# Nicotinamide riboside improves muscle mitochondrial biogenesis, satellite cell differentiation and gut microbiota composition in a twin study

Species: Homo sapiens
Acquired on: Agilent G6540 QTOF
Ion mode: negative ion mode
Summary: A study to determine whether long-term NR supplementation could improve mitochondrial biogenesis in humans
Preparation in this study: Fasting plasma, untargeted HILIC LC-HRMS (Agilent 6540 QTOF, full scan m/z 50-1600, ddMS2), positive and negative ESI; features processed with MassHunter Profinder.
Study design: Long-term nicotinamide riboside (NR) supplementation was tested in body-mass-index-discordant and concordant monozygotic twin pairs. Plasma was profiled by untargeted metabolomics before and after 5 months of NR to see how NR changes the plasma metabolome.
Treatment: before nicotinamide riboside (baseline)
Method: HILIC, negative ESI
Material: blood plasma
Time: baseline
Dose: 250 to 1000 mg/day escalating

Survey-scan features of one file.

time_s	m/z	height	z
45	453.000	1.4e3	-
45	260.023	2.3e3	-
46	103.040	2.2e3	-
47	524.994	1.4e3	-
48	117.056	5.4e3	-
49	368.988	1.3e3	-
50	268.987	1.9e3	-
52	434.999	1.3e3	-
54	165.042	1.3e3	-
54	344.983	1.4e3	-
55	129.056	2.0e4	1
57	356.999	1.4e3	-
57	747.565	3.6e3	1
59	764.555	5.9e3	1
59	762.540	3.2e3	1
60	745.549	2.1e3	1
61	334.995	1.8e3	-
61	719.533	1.7e3	1
61	505.001	1.5e3	-
61	426.994	1.4e3	-
61	322.992	1.4e3	-
61	394.986	1.3e3	-
62	178.051	9.8e4	1
62	103.040	8.4e3	-
62	218.989	2.5e3	-
62	294.989	2.0e3	-
62	368.993	1.8e3	-
62	423.001	1.8e3	-
62	400.996	1.8e3	-
62	268.991	1.8e3	-
62	386.992	1.8e3	-
62	284.998	1.8e3	-
62	522.999	1.7e3	-
62	476.997	1.7e3	-
62	448.996	1.6e3	-
62	356.995	1.6e3	-
62	306.999	1.6e3	-
62	551.001	1.6e3	-
62	254.992	1.6e3	-
62	414.999	1.5e3	-
62	230.988	1.5e3	-
62	320.999	1.5e3	-
62	677.008	1.5e3	-
62	457.000	1.5e3	-
62	629.002	1.4e3	-
62	500.994	1.4e3	-
62	455.000	1.4e3	-
62	212.993	1.4e3	-
62	352.994	1.4e3	-
62	580.997	1.3e3	-
62	598.999	1.3e3	-
62	446.998	1.3e3	-
62	338.997	1.3e3	-
62	852.584	1.3e3	-
62	644.998	1.3e3	-
62	570.998	1.3e3	-
62	112.986	5.5e4	1
62	68.996	1.2e4	-
62	144.992	4.1e3	-
62	162.983	3.5e3	-
62	194.989	2.6e3	-
62	341.000	2.2e3	-
62	259.001	2.0e3	-
62	450.998	2.0e3	-
62	482.999	1.8e3	-
62	118.993	1.8e3	-
62	516.996	1.7e3	-
62	374.991	1.6e3	-
62	61.988	1.6e3	-
62	466.999	1.5e3	-
62	452.996	1.5e3	-
62	605.001	1.5e3	-
62	344.994	1.5e3	-
62	601.004	1.5e3	-
62	430.994	1.4e3	-
62	380.997	1.4e3	-
62	370.996	1.4e3	-
62	360.996	1.4e3	-
62	412.996	1.4e3	-
62	479.000	1.4e3	-
62	524.995	1.3e3	-
62	697.002	1.3e3	-
62	508.997	1.3e3	-
62	410.997	1.3e3	-
62	637.003	1.3e3	1
62	621.004	1.3e3	-
63	448.308	2.3e3	1
63	484.996	2.0e3	-
63	473.002	1.8e3	-
63	294.985	1.6e3	-
63	382.996	1.6e3	-
63	286.995	1.4e3	-
63	468.994	1.4e3	-
63	520.999	1.3e3	-
63	318.991	1.3e3	-
63	304.990	1.3e3	-
64	195.052	4.5e3	-
64	226.989	1.9e3	-
64	309.042	1.3e3	-
66	115.040	6.4e3	-
67	418.998	1.3e3	-
68	568.362	4.6e3	1
69	636.350	1.4e3	-
70	566.345	4.0e3	1
71	452.997	1.6e3	-
72	564.330	5.1e3	1
73	608.317	2.8e3	1
73	540.331	1.6e4	1
73	530.301	1.4e3	-
73	1035.664	1.4e3	-
74	612.331	3.4e3	1
75	588.331	4.8e3	1
76	636.349	1.9e3	-
76	568.362	2.0e4	1
76	590.346	2.6e3	1
76	1091.722	2.0e3	-
76	226.995	1.3e3	-
76	558.331	1.3e3	-
77	1089.710	1.9e3	1
77	344.987	1.3e3	-
78	566.347	1.8e4	1
78	586.316	3.6e3	1
78	1087.691	1.3e3	1
78	634.334	2.0e3	-
79	564.331	1.9e4	1
79	632.318	1.4e3	-
81	1059.662	3.3e3	1
81	309.000	1.7e3	-
81	473.000	1.6e3	-
81	540.997	1.4e3	-
81	341.001	1.4e3	-
81	432.994	1.3e3	-
81	540.331	6.1e4	1
81	1035.662	8.8e3	1
81	1530.995	2.3e3	1
82	480.309	2.3e3	1
82	530.302	1.7e3	1
83	608.319	3.0e3	1
84	538.315	2.2e3	-
84	584.356	5.6e3	1
86	368.992	1.4e3	-
86	572.995	1.3e3	-
86	89.024	2.4e3	-
86	490.998	1.4e3	-
86	588.998	1.4e3	-
87	187.042	1.4e3	-
87	332.998	1.3e3	-
87	430.996	1.3e3	-
87	512.299	3.2e3	-
88	556.324	2.2e3	1
89	438.996	1.3e3	-
89	548.219	1.4e3	-
90	78.918	1.5e3	-
90	574.250	2.1e3	-
90	576.250	1.9e3	-
90	406.994	1.7e3	-
91	458.994	1.4e3	-
91	432.999	1.3e3	-
92	499.002	1.4e3	-
94	324.991	1.7e3	-
94	322.991	1.4e3	-
94	289.067	2.6e3	-
94	279.038	1.5e3	-
95	357.055	5.9e3	1
95	243.063	3.7e3	-
95	333.094	3.3e3	-
95	89.024	1.9e3	-
95	194.103	1.4e3	-
96	524.279	1.7e3	-
99	318.986	1.4e3	-
100	268.987	1.4e3	-
102	194.046	2.6e3	-
105	404.997	1.3e3	-
109	524.279	7.3e3	1
111	500.278	3.6e3	1
111	185.032	1.6e3	-
112	350.992	1.4e3	-
112	408.990	1.3e3	-
113	228.037	1.9e3	-
113	480.310	1.8e3	1
114	294.986	1.3e3	-
114	498.263	1.8e3	-
115	478.295	1.8e3	-
119	263.104	8.5e3	1
119	476.278	5.4e3	1
119	377.097	1.4e3	-
120	537.000	1.3e3	-
120	418.994	1.4e3	-
121	356.995	1.3e3	-
122	452.278	3.0e3	1
122	181.037	1.5e3	-
122	356.999	1.5e3	-
122	294.982	1.3e3	-
123	440.996	1.4e3	-
125	306.998	1.5e3	-
126	314.991	1.4e3	-
127	182.032	2.1e3	-
127	302.989	1.3e3	-
127	368.994	1.3e3	-
131	308.998	1.9e3	-
131	406.995	1.3e3	-
144	277.156	1.7e3	-
145	180.989	1.3e3	-
148	276.992	1.5e3	-
150	209.067	4.6e3	-
150	336.995	1.4e3	-
150	376.989	1.3e3	-
151	199.038	2.3e3	-
151	324.992	1.5e3	-
152	318.984	1.4e3	-
152	408.993	1.3e3	-
156	228.038	1.9e3	-
168	418.995	1.5e3	-
169	358.995	1.6e3	-
169	268.987	1.3e3	-
173	482.991	1.3e3	-
177	342.989	1.3e3	-
178	264.992	1.3e3	-
178	450.997	1.3e3	-
178	318.985	1.3e3	-
179	368.988	1.4e3	-
180	244.989	1.4e3	-
180	294.985	1.4e3	-
180	314.991	1.3e3	-
182	308.998	1.4e3	-
183	440.991	1.3e3	-
184	440.998	1.3e3	-
185	456.993	1.4e3	-
189	196.947	1.4e3	-
189	634.726	1.3e3	-
190	548.766	2.5e3	-
190	464.805	2.5e3	-
190	632.728	2.2e3	-
190	884.610	2.1e3	1
190	550.765	1.3e3	-
191	800.651	2.4e3	1
191	716.689	2.2e3	-
191	1054.531	1.5e3	1
191	380.844	3.7e3	-
191	968.575	1.8e3	1
191	1052.536	1.5e3	-
191	718.687	1.3e3	-
193	128.960	2.8e4	1
193	296.882	4.9e3	-
193	212.921	1.9e3	-
193	298.882	1.3e3	-
195	118.931	2.0e3	-
196	134.865	1.3e3	-
196	110.899	5.2e3	-
197	1004.080	1.5e3	-
202	283.083	2.0e3	-
202	332.697	1.6e3	-
203	108.902	6.2e3	-
203	396.994	1.5e3	-
203	132.868	1.5e3	-
204	94.925	2.1e3	-
204	1004.079	1.5e3	-
204	955.972	1.5e3	-
204	334.995	1.5e3	-
204	522.998	1.4e3	-
204	284.997	1.3e3	-
204	92.928	2.5e3	-
204	418.994	1.4e3	-
205	134.865	1.8e3	-
205	440.993	1.5e3	-
205	350.993	1.4e3	-
207	408.997	1.3e3	-
207	518.999	1.3e3	-
214	314.991	1.5e3	-
216	408.994	1.5e3	-
218	268.986	1.3e3	-
221	376.990	1.4e3	-
221	344.985	1.4e3	-
223	243.063	5.0e3	1
223	729.003	1.3e3	-
224	244.986	1.3e3	-
225	473.001	1.3e3	-
226	318.988	1.4e3	-
227	300.992	1.3e3	-
228	374.991	1.4e3	-
229	218.989	1.6e3	-
230	390.999	1.4e3	-
230	438.996	1.3e3	-
233	326.991	1.9e3	-
235	264.993	1.7e3	-
235	250.995	1.5e3	-
235	440.996	1.4e3	-
237	324.993	1.4e3	-
238	162.983	1.8e3	-
239	91.004	7.4e3	-
239	358.996	1.6e3	-
240	472.998	1.3e3	-
241	967.004	1.4e3	-
242	68.996	4.0e3	-
242	308.998	1.5e3	-
242	415.004	1.4e3	-
243	194.989	1.7e3	-
243	394.988	1.3e3	-
243	350.994	1.3e3	-
243	370.996	1.3e3	-
244	344.986	1.6e3	-
245	430.997	1.3e3	-
248	490.996	1.4e3	-
249	416.999	1.5e3	-
249	574.994	1.3e3	-
250	298.995	1.3e3	-
251	356.995	1.5e3	-
251	376.994	1.3e3	-
251	966.001	4.6e3	-
251	276.993	1.8e3	-
251	334.994	1.3e3	-
252	203.083	1.7e3	-
252	244.987	1.6e3	-
252	384.995	1.3e3	-
254	144.992	1.4e3	-
254	226.995	1.4e3	-
255	244.986	1.6e3	-
255	374.991	1.4e3	-
259	268.987	1.4e3	-
262	384.991	1.4e3	-
265	318.989	1.4e3	-
266	294.985	1.4e3	-
267	128.035	4.6e3	-
267	308.997	1.3e3	-
269	244.987	1.9e3	-
270	268.986	1.3e3	-
271	306.996	1.3e3	-
276	112.986	5.1e4	1
276	248.961	1.3e4	1
276	180.973	6.7e3	-
276	520.911	4.9e3	1
276	316.949	1.0e4	1
276	384.936	6.7e3	1
276	452.924	6.6e3	1
278	588.898	4.7e3	-
279	1200.787	1.5e3	1
279	1064.812	1.7e3	-
280	996.821	1.9e3	-
280	1132.798	1.5e3	1
281	656.885	3.5e3	1
281	792.861	2.6e3	-
281	928.835	2.0e3	-
281	962.829	1.4e3	-
282	724.873	2.9e3	-
282	860.848	2.0e3	-
292	318.986	1.3e3	-
296	167.021	1.1e4	1
296	335.050	6.6e3	-
296	281.012	1.6e3	-
296	302.996	1.6e3	-
296	357.031	4.1e3	-
296	400.995	1.4e3	-
298	244.987	1.8e3	-
300	408.991	1.3e3	-
300	180.973	1.3e3	-
301	248.961	6.5e3	-
301	293.049	2.7e3	-
301	294.987	1.4e3	-
303	967.005	1.4e3	-
308	217.048	4.6e3	-
309	295.065	8.7e3	1
309	181.072	5.6e3	-
309	227.078	2.5e3	-
309	219.045	1.6e3	-
313	259.000	1.4e3	-
314	408.991	1.4e3	-
315	360.131	2.3e3	-
316	367.106	7.0e3	-
316	344.984	1.4e3	-
317	294.053	3.5e3	-
317	309.000	1.4e3	-
317	244.989	1.7e3	-
317	226.996	1.4e3	-
317	339.000	1.3e3	-
318	59.014	2.1e3	-
318	94.995	1.4e3	-
318	101.024	1.6e3	-
318	401.001	1.3e3	-
318	473.002	1.3e3	-
319	293.050	3.5e4	-
319	89.024	6.9e3	-
319	162.983	2.4e3	-
319	194.989	2.3e3	-
319	325.056	1.7e3	-
319	275.059	1.6e3	-
319	71.014	1.4e3	-
319	130.993	1.3e3	-
320	112.986	5.4e4	-
320	225.062	1.8e4	1
320	161.046	4.5e3	-
320	276.993	2.0e3	-
321	179.056	3.7e4	1
321	68.996	5.9e3	-
321	244.987	2.4e3	-
321	217.030	7.5e3	1
321	84.009	2.0e3	-
321	308.998	2.0e3	-
321	113.989	1.7e3	-
322	358.995	1.7e3	-
323	294.985	2.1e3	-
